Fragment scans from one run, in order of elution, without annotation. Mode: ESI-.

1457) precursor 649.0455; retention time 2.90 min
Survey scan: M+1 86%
(84.9139 1)
(213.0138 2)
(219.0044 6)
(279.7811 1)
(347.0101 2)
(367.0189 2)
(387.0208 2)
(434.0172 1)
(435.0229 18)
(457.1042 2)
(490.9811 2)
(507.1702 1)
(521.0241 1)
(580.0516 3)
(599.0707 1)
(629.0399 3)
(649.0457 100)

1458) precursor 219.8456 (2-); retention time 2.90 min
(60.7855 1)
(129.8665 2)
(160.8416 3)
(161.8563 1)
(184.8761 1)
(201.8351 3)
(201.8792 1)
(202.8868 2)
(215.6009 1)
(215.6261 2)
(219.8455 100)

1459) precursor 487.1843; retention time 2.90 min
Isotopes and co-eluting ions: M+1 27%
(73.0397 79)
(85.0397 7)
(173.0585 11)
(180.9359 6)
(259.1068 100)
(370.1303 7)
(414.1263 4)
(487.1842 62)

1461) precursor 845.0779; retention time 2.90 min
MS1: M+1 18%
(60.9150 75)
(60.9184 72)
(71.0939 31)
(75.9552 33)
(226.2337 39)
(414.6502 41)
(434.8882 47)
(702.5297 80)
(845.0807 100)

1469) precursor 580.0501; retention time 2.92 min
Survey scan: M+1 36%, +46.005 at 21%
(60.9191 1)
(60.9221 2)
(78.1126 1)
(160.8412 1)
(367.0366 9)
(491.0451 1)
(559.0349 2)
(560.0363 1)
(580.0501 100)

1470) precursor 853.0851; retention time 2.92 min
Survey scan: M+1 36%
(115.0926 26)
(219.1127 44)
(219.1385 88)
(301.7115 29)
(853.0854 100)

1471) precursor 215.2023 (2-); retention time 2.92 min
(125.8724 100)
(126.8800 7)
(157.8624 29)
(166.9925 5)
(182.8593 4)
(194.9875 12)
(219.1268 5)

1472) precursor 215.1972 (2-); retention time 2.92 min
(125.8725 100)
(126.8805 7)
(157.8625 28)
(166.9924 7)
(182.8593 5)
(194.9874 11)

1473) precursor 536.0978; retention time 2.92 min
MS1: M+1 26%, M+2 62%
(125.8723 46)
(126.8802 20)
(141.8679 10)
(155.8831 8)
(157.8618 11)
(202.8863 8)
(356.7358 7)
(427.0908 100)

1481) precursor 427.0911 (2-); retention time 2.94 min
(125.8725 66)
(126.8803 89)
(157.8624 10)
(215.1152 27)
(215.1415 6)
(301.6600 4)
(427.0904 100)

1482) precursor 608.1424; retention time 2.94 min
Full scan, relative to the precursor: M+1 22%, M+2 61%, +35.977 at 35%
(71.0128 4)
(125.8725 100)
(155.8835 9)
(157.8624 20)
(196.8864 22)
(209.8946 14)
(210.9381 21)
(218.9486 12)

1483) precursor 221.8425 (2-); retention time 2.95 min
(60.7618 1)
(154.9927 1)
(162.8387 5)
(176.8362 2)
(186.8737 1)
(201.8787 1)
(202.8864 1)
(203.8316 3)
(204.8829 1)
(215.7823 1)
(215.8089 2)
(219.8451 1)
(221.8425 100)

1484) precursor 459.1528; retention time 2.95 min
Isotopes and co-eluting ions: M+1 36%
(160.8415 11)
(218.1469 10)
(245.0910 100)
(459.1531 27)

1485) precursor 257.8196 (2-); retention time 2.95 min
(219.8455 47)
(221.8425 100)

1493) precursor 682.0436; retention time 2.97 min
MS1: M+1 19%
(143.0105 22)
(213.0145 44)
(215.9790 5)
(216.0039 35)
(239.0114 5)
(452.9664 7)
(453.0341 100)
(650.0518 10)
(682.0436 58)

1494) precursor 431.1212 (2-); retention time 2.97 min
(60.9236 10)
(129.8664 10)
(130.8745 13)
(143.0499 6)
(171.0556 8)
(173.0581 47)
(187.0984 6)
(199.0375 67)
(215.0616 52)
(231.0104 6)
(231.0752 100)
(390.9967 9)
(411.0042 14)
(431.1205 12)

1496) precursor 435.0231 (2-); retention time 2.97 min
(57.3570 1)
(60.9276 1)
(127.5621 1)
(164.8345 1)
(264.8445 1)
(300.7712 1)
(301.6509 1)
(306.9995 1)
(327.0044 2)
(347.0108 2)
(374.9901 1)
(395.0083 1)
(415.0214 3)
(435.0232 100)

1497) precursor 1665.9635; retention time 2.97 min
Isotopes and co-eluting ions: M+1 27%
(139.7409 27)
(155.1047 30)
(301.7096 96)
(377.5146 30)
(411.9996 29)
(429.8493 32)
(439.5353 30)
(712.3625 100)

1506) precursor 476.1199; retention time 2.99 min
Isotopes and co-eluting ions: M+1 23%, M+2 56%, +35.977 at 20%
(125.8725 50)
(126.8803 23)
(141.8674 8)
(155.8834 5)
(157.8628 8)
(168.8911 7)
(403.0907 100)

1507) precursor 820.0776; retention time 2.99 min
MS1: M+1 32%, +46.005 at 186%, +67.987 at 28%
(60.9172 35)
(79.1116 15)
(156.0948 15)
(173.9267 15)
(219.9176 15)
(324.3347 17)
(459.2918 15)
(598.3232 15)
(750.7794 17)
(820.0780 100)

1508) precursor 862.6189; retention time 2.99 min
(60.9213 14)
(60.9246 20)
(107.8455 11)
(213.0141 24)
(215.0502 100)
(215.0768 79)
(248.0144 11)
(299.9325 12)
(356.3603 11)
(662.6002 11)

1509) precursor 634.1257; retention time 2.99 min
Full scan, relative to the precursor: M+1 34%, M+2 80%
(60.9216 13)
(160.8415 100)
(193.2086 6)
(215.0415 62)
(215.0677 29)
(473.2830 46)
(599.1609 7)
(634.1254 93)

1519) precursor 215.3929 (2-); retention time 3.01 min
(125.8724 100)
(126.8804 6)
(157.8625 28)
(166.9925 6)
(194.9873 8)
(219.1187 5)

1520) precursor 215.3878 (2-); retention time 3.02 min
(125.8724 100)
(126.8802 8)
(157.8626 26)
(166.9925 5)
(170.8707 4)
(194.9875 10)

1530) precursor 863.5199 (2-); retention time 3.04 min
(215.2257 100)
(229.6676 8)
(234.2205 8)
(367.0122 10)
(372.0023 8)
(435.0205 19)

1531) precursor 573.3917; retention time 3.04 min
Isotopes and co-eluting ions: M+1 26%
(116.9806 4)
(166.1375 5)
(219.1075 20)
(288.2930 100)
(513.3702 8)

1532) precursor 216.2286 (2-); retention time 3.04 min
(125.8725 100)
(126.8808 7)
(145.0262 4)
(157.8626 26)
(170.8700 4)
(172.9922 11)

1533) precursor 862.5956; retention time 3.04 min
(60.9173 100)
(70.0859 36)
(82.8956 34)
(128.8696 36)
(213.0150 77)
(233.9614 37)
(437.4538 38)
(606.6045 44)
(686.8953 40)
(702.3251 53)
(702.4511 46)

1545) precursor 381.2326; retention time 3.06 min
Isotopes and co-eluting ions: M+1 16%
(96.9592 27)
(122.9747 2)
(154.0527 4)
(208.0749 4)
(240.0647 3)
(320.9967 2)
(340.9859 4)
(360.9940 3)
(381.2324 100)

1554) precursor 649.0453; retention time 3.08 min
(60.9199 3)
(84.9568 1)
(213.0138 3)
(233.2375 1)
(264.8818 1)
(347.0126 2)
(367.0230 2)
(387.0242 2)
(435.0229 17)
(521.0181 2)
(580.0488 3)
(629.0366 4)
(649.0461 100)

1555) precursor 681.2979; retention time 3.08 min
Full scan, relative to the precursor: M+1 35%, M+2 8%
(61.9296 6)
(78.9582 100)
(143.0109 28)
(166.8960 6)
(213.0137 36)
(285.1277 12)
(389.3908 6)
(452.0364 38)
(453.0336 61)
(453.8646 7)
(653.2997 16)
(681.3008 48)

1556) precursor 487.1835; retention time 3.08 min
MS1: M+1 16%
(60.9210 10)
(73.0397 61)
(75.9097 4)
(85.0397 6)
(103.9195 5)
(173.0578 8)
(180.9368 7)
(259.1068 100)
(301.7045 6)
(370.1334 10)
(487.1841 59)

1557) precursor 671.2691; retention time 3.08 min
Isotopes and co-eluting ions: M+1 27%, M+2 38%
(51.9067 28)
(60.9171 100)
(177.0235 39)
(301.7044 80)
(310.1028 30)

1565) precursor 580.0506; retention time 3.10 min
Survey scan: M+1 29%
(78.9576 1)
(219.1120 3)
(219.1361 1)
(367.0360 9)
(410.3596 1)
(431.9563 1)
(471.0270 1)
(491.0463 2)
(506.8406 1)
(559.0358 2)
(560.0401 2)
(580.0502 100)

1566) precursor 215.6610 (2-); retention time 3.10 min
(125.8724 100)
(126.8803 9)
(157.8626 31)
(194.9888 5)

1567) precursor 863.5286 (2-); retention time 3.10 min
(130.4263 11)
(198.5551 11)
(215.4071 100)
(215.4332 44)
(435.0187 36)
(580.0517 25)
(650.0506 15)
(1105.9734 12)
(1175.1720 12)

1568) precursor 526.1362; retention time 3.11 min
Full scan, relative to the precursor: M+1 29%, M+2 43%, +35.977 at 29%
(125.8725 65)
(126.8802 39)
(141.8674 12)
(155.8834 6)
(157.8621 14)
(168.8921 9)
(218.9972 7)
(219.0226 4)
(329.2507 4)
(453.1065 100)

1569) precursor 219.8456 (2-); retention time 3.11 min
(129.8667 2)
(160.8415 4)
(166.8661 1)
(181.8965 1)
(184.8762 1)
(201.8350 3)
(201.8788 1)
(202.8872 2)
(219.8455 100)

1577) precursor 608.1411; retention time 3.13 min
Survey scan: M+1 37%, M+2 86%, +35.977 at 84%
(125.8724 100)
(126.8803 4)
(155.8831 9)
(157.8625 31)
(196.8865 21)
(209.8941 14)
(210.9383 20)
(215.7814 8)
(215.8077 15)

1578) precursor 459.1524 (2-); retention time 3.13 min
(160.8420 13)
(219.1294 8)
(245.0910 100)
(459.1525 27)

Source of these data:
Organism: Danio rerio
Acquired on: Thermo Q Exactive HF-X Orbitrap
This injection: material: muscle; method: reversed phase C18, positive/negative switching, lipidomics; time: 4 weeks; genotype: tango2 mutant; chromatography: Reversed phase; ACQUITY UPLC BEH C18 (100 x 2.1mm,1.7um)
Data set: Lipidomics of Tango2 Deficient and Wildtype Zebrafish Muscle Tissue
